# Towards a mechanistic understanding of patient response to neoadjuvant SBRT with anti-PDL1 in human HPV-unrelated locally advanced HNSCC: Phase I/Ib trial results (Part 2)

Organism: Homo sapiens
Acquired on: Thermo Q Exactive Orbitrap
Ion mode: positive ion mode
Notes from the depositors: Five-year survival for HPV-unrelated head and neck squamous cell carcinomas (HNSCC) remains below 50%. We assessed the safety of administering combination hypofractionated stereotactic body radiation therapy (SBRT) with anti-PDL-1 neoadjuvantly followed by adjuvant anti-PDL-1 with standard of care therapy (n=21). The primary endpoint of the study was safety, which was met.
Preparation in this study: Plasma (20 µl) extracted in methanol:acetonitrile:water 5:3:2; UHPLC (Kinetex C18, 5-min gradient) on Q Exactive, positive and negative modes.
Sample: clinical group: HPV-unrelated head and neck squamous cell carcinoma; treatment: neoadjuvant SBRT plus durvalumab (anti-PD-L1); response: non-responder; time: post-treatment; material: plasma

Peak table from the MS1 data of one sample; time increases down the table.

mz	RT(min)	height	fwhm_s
141.051	1.09	1.8e4	3
201.972	1.10	2.1e4	4
83.536	1.10	3.7e4	9
166.004	1.10	2.4e4	4
235.169	1.12	2.4e4	37
305.017	1.12	2.2e4	8
111.044	1.12	1.8e4	3
157.122	1.12	1.7e4	3
99.013	1.12	2.9e4	7
110.060	1.12	2.5e4	5
110.522	1.13	5.0e4	8
250.147	1.13	2.6e4	17
127.075	1.13	3.6e4	5
159.006	1.13	2.0e4	6
86.087	1.13	1.9e4	5
96.515	1.14	2.4e4	5
112.076	1.14	2.4e4	6
70.013	1.14	2.2e4	12
144.138	1.15	1.1e5	22
145.133	1.15	1.1e5	22
388.046	1.15	9.7e4	30
162.149	1.15	8.6e4	22
120.102	1.15	5.5e4	28
95.044	1.15	3.7e4	42
102.535	1.15	3.5e4	18
126.091	1.15	3.5e4	16
379.043	1.15	3.1e4	31
489.958	1.15	2.8e4	14
278.195	1.15	2.6e4	4
384.994	1.15	2.4e4	4
171.138	1.15	2.2e4	4
174.112	1.15	2.1e4	7
83.049	1.15	1.9e4	3
151.035	1.15	2.0e5	54
112.519	1.15	6.9e4	6
157.994	1.15	3.9e4	12
138.480	1.15	2.7e4	2
200.012	1.15	2.6e4	5
126.128	1.15	2.4e4	3
145.980	1.15	1.8e4	5
99.014	1.16	2.9e4	2
227.200	1.16	2.4e4	8
119.957	1.16	2.2e4	4
353.010	1.16	1.9e4	3
111.080	1.16	1.7e4	4
213.185	1.16	1.9e4	4
196.024	1.16	1.9e4	6
126.972	1.17	2.8e5	51
125.107	1.17	2.0e5	23
176.128	1.17	3.4e4	19
153.033	1.17	3.3e4	44
161.128	1.17	2.8e4	7
368.995	1.17	2.4e4	6
288.004	1.17	2.3e4	3
252.174	1.17	2.1e4	10
369.024	1.18	1.8e5	35
378.040	1.18	1.7e5	35
242.034	1.18	5.4e4	18
199.029	1.18	1.0e5	39
338.016	1.18	6.8e4	36
331.915	1.18	3.3e4	43
110.060	1.18	2.0e4	10
155.993	1.19	3.5e4	15
201.008	1.19	1.1e5	19
99.014	1.20	4.2e4	5
241.216	1.21	2.3e4	17
397.071	1.21	8.1e4	23
100.967	1.21	5.7e4	57
136.062	1.21	2.7e4	13
115.095	1.21	2.1e4	5
203.066	1.21	1.8e4	4
135.117	1.21	1.8e4	4
102.013	1.22	9.6e4	46
154.967	1.22	8.9e4	52
113.107	1.22	2.8e4	18
157.122	1.22	2.0e4	5
134.081	1.22	1.9e4	6
171.138	1.22	2.3e4	3
493.995	1.22	2.0e4	10
201.976	1.22	2.0e4	3
87.092	1.23	2.2e5	45
224.076	1.23	8.2e4	12
252.071	1.23	6.8e4	10
174.012	1.23	2.6e4	7
83.536	1.23	2.5e4	25
125.060	1.23	2.2e4	4
112.076	1.23	2.0e4	4
77.999	1.23	1.9e4	2
266.123	1.23	1.8e4	4
200.012	1.24	1.7e4	2
122.547	1.25	1.1e5	2
278.195	1.25	2.2e4	2
97.065	1.25	1.8e4	8
235.180	1.25	1.6e4	3
126.103	1.26	1.1e5	17
103.086	1.26	7.0e4	27
99.055	1.26	6.6e4	53
111.092	1.26	5.4e4	40
112.520	1.26	5.3e4	9
128.118	1.26	5.0e4	38
195.087	1.26	3.2e4	34
94.545	1.26	2.6e4	7
86.079	1.26	2.4e4	10
159.084	1.26	1.9e4	4
376.045	1.26	1.8e4	5
237.945	1.26	1.8e4	4
100.087	1.26	4.7e4	37
99.014	1.26	4.0e4	1
152.036	1.26	2.4e4	14
185.153	1.26	2.1e4	5
356.037	1.27	2.6e4	15
207.985	1.27	1.6e4	2
70.029	1.27	6.1e4	13
157.994	1.27	3.0e4	2
197.117	1.27	1.6e4	5
224.039	1.28	2.0e4	2
117.066	1.29	4.2e4	48
70.492	1.29	1.5e4	4
132.035	1.29	4.1e4	4
116.082	1.29	2.7e4	30
81.045	1.29	1.8e4	3
199.999	1.30	1.9e4	13
98.071	1.30	7.9e4	46
201.976	1.30	2.0e4	4
174.953	1.31	8.4e4	29
142.097	1.31	3.2e4	15
224.988	1.31	2.6e4	9
436.341	1.31	2.2e4	5
123.117	1.31	2.0e4	4
138.480	1.31	1.8e4	4
131.930	1.32	5.1e4	34
278.196	1.32	2.5e4	4
77.999	1.32	2.4e4	8
139.098	1.32	1.9e4	4
175.024	1.32	1.6e4	3
166.004	1.32	2.2e4	9
172.018	1.32	1.9e4	2
127.112	1.32	1.7e4	5
75.055	1.33	2.3e5	51
119.081	1.33	7.3e4	15
99.014	1.33	4.9e4	2
151.941	1.33	4.7e4	50
357.008	1.33	4.0e4	19
119.957	1.33	2.6e4	14
135.970	1.33	2.5e4	44
129.018	1.33	2.0e4	3
199.001	1.33	1.7e4	3
85.040	1.34	1.8e4	6
115.050	1.34	1.6e4	3
151.075	1.34	2.3e4	28
78.999	1.34	2.1e4	9
114.964	1.34	1.9e4	5
173.030	1.34	1.8e4	7
133.975	1.35	5.7e4	49
87.004	1.35	1.5e4	3
88.023	1.36	3.7e4	15
91.050	1.36	2.6e4	16
100.039	1.37	5.8e4	35
179.093	1.37	3.9e4	31
88.503	1.37	3.6e4	41
271.226	1.37	1.7e4	4
144.957	1.38	3.3e5	53
161.969	1.38	9.0e4	52
149.953	1.38	7.3e4	11
152.939	1.38	6.1e4	36
149.940	1.38	5.7e4	15
97.514	1.38	5.5e4	20
128.019	1.38	4.9e4	49
180.950	1.38	4.8e4	10
118.967	1.38	4.4e4	51
170.961	1.38	2.7e4	11
193.989	1.38	2.6e4	20
115.954	1.38	2.5e4	25
158.972	1.38	2.3e4	12
101.096	1.38	2.1e4	8
108.067	1.38	1.9e4	7
126.955	1.38	1.8e4	3
290.977	1.38	1.7e4	2
190.979	1.39	1.6e5	10
194.096	1.39	4.5e4	36
359.007	1.39	2.5e4	15
209.153	1.39	1.8e4	4
141.051	1.39	1.7e4	3
108.517	1.39	1.7e5	39
153.998	1.39	9.8e4	11
192.976	1.39	9.0e4	10
176.013	1.39	8.6e4	43
109.515	1.39	7.1e4	18
153.948	1.39	3.6e4	12
136.062	1.39	3.2e4	26
110.009	1.39	2.3e4	25
234.170	1.39	2.1e4	9
125.038	1.39	1.9e4	5
493.994	1.39	1.9e4	2
255.232	1.40	5.5e4	56
151.950	1.40	4.6e4	11
167.963	1.40	2.4e4	9
204.966	1.40	2.2e4	3
234.956	1.40	2.1e4	7
70.013	1.40	2.0e4	3
